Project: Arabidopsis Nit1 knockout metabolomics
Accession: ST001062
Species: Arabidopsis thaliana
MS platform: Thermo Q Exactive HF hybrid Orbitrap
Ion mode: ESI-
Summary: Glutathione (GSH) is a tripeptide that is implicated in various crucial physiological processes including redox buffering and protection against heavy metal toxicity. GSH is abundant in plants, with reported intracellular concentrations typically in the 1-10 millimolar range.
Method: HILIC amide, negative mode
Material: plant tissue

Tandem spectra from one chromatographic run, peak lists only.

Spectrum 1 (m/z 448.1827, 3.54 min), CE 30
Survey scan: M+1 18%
61.9870;100.0

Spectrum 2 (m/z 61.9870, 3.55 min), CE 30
61.9870;100.0

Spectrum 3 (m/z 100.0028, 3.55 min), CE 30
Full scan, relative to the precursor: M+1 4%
59.6711;2.0 72.9918;100.0

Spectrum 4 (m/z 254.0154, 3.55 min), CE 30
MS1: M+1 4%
61.9870;100.0

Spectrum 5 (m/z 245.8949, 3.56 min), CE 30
61.9870;100.0 199.9012;42.1 245.8949;49.3

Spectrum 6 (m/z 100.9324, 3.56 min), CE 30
59.0124;1.7 73.0283;2.7 73.9950;1.6 100.9324;100.0

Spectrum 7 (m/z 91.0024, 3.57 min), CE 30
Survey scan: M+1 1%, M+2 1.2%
51.7473;100.0 54.8941;86.7 60.1923;92.8 74.1423;83.4 78.8286;96.7

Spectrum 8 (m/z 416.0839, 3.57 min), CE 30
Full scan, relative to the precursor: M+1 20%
61.9871;100.0

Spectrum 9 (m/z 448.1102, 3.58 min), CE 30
61.9870;100.0

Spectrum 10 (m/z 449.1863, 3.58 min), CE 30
61.9870;100.0 62.9841;2.1

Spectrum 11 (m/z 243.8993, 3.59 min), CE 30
61.9870;100.0 151.9128;2.1 197.9059;41.4 243.8994;43.5

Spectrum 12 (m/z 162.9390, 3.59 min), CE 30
59.0125;7.1 61.9870;100.0 71.0125;2.6 116.9197;2.6

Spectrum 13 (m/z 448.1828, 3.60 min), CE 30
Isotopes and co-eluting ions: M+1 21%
61.9870;100.0

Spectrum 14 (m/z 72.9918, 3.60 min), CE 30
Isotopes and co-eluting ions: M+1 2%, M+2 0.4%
72.9918;100.0 73.0282;1.1

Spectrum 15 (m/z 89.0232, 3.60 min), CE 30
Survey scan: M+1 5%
59.0124;19.1 67.9528;2.7 71.0125;7.4 89.0232;100.0

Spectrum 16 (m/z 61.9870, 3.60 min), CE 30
61.9870;100.0

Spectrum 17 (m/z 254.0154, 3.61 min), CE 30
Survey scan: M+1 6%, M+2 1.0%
61.9870;100.0

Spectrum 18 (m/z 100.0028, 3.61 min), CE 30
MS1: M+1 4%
72.9918;100.0

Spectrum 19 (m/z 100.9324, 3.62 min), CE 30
73.0281;2.4 77.0676;1.4 82.0701;1.5 100.9324;100.0

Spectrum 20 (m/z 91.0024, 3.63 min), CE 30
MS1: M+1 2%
63.2289;100.0

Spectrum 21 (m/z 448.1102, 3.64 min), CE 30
61.9870;100.0

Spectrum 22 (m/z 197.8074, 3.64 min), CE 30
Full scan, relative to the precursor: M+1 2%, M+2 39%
61.9869;3.6 154.0864;6.9 160.8413;38.1 162.8383;100.0 197.8075;91.8

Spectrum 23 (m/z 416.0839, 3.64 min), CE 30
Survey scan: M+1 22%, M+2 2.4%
61.9870;100.0

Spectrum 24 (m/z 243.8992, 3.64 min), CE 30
61.9870;100.0 151.9125;2.7 197.9060;42.3 243.8995;38.3

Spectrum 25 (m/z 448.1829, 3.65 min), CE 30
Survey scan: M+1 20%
61.9870;100.0

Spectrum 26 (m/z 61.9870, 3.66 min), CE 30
61.9870;100.0

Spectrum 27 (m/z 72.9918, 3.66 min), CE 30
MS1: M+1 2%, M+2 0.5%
72.9918;100.0

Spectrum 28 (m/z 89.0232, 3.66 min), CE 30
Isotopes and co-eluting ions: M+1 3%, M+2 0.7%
59.0125;8.3 71.0126;6.9 89.0232;100.0

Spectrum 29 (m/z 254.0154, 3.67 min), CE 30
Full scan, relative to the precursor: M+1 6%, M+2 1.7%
61.9870;100.0

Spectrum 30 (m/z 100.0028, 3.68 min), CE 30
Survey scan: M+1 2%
72.9918;100.0

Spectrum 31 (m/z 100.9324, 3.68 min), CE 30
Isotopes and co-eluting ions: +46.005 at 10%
73.0281;3.9 100.9324;100.0

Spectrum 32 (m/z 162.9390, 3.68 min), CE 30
59.0125;10.4 61.9870;100.0 71.0127;3.3 91.0544;2.4

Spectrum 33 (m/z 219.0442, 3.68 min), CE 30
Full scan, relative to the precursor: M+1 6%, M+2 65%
80.9639;5.4 164.0015;6.2 192.0330;100.0 219.0441;9.3

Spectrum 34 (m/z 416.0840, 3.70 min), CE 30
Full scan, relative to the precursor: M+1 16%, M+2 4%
61.9870;100.0

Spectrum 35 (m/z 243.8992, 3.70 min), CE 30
61.9870;100.0 99.9245;2.3 151.9131;2.1 197.9060;43.4 243.8994;42.6

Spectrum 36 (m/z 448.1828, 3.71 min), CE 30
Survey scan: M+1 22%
61.9870;100.0

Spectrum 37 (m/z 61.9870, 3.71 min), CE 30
61.9870;100.0

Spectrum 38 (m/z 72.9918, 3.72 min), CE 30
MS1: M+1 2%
55.9208;1.2 55.9966;0.8 72.9918;100.0

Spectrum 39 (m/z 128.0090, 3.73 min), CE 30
82.0287;15.2 84.0443;13.0 105.9348;10.1 128.0103;100.0

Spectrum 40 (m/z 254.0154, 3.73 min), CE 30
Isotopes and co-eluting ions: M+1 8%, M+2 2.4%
61.9870;100.0

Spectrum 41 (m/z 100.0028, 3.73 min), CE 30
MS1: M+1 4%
72.9918;100.0

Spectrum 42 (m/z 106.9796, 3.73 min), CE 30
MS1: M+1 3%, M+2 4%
79.9561;35.9 80.9639;7.8 106.9797;100.0

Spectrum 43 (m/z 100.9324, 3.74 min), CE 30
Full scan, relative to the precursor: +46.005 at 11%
59.0123;2.5 72.9918;1.8 73.0281;2.6 84.8668;1.6 100.9323;100.0

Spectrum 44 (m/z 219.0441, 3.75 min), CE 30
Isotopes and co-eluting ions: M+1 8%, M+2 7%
80.9639;5.9 164.0014;7.0 192.0330;100.0 219.0440;7.8

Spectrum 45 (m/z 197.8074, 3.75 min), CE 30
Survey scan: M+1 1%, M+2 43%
61.9871;2.3 154.0866;2.0 160.8413;35.7 162.8383;93.4 197.8075;100.0

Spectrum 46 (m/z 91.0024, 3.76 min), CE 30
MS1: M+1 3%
60.8927;100.0 75.4994;91.8

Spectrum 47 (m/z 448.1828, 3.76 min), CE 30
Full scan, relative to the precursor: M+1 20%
61.9870;100.0

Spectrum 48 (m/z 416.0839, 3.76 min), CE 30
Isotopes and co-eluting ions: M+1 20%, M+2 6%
61.9870;100.0

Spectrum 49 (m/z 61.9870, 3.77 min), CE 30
61.9870;100.0

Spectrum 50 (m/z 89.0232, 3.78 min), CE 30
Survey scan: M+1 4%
59.0126;4.6 68.8018;1.1 71.0126;5.3 89.0232;100.0

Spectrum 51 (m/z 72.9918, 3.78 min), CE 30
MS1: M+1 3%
52.5530;1.0 56.8566;1.0 72.9918;100.0

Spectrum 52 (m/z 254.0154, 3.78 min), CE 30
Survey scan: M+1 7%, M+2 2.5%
61.9870;100.0

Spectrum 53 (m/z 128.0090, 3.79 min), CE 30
82.0285;36.1 84.0440;7.2 128.0101;100.0

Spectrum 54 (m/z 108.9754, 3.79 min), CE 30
63.9776;0.7 81.9519;33.6 81.9599;5.2 82.9597;7.3 108.9756;100.0

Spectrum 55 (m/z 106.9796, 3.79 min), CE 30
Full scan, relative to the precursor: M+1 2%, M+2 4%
79.9561;36.3 80.9639;8.0 106.9797;100.0

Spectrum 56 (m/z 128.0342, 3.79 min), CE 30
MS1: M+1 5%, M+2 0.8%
82.0286;2.5 128.0342;100.0

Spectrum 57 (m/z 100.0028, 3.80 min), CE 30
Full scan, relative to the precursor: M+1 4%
72.9918;100.0

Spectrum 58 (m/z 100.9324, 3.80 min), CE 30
50.0472;1.4 71.9378;1.8 72.9917;2.3 73.0281;3.0 100.9323;100.0

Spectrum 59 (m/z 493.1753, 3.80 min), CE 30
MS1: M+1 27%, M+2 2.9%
79.9563;3.0 106.9797;100.0

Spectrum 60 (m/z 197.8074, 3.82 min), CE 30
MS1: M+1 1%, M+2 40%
160.8413;33.1 162.8383;89.1 197.8075;100.0
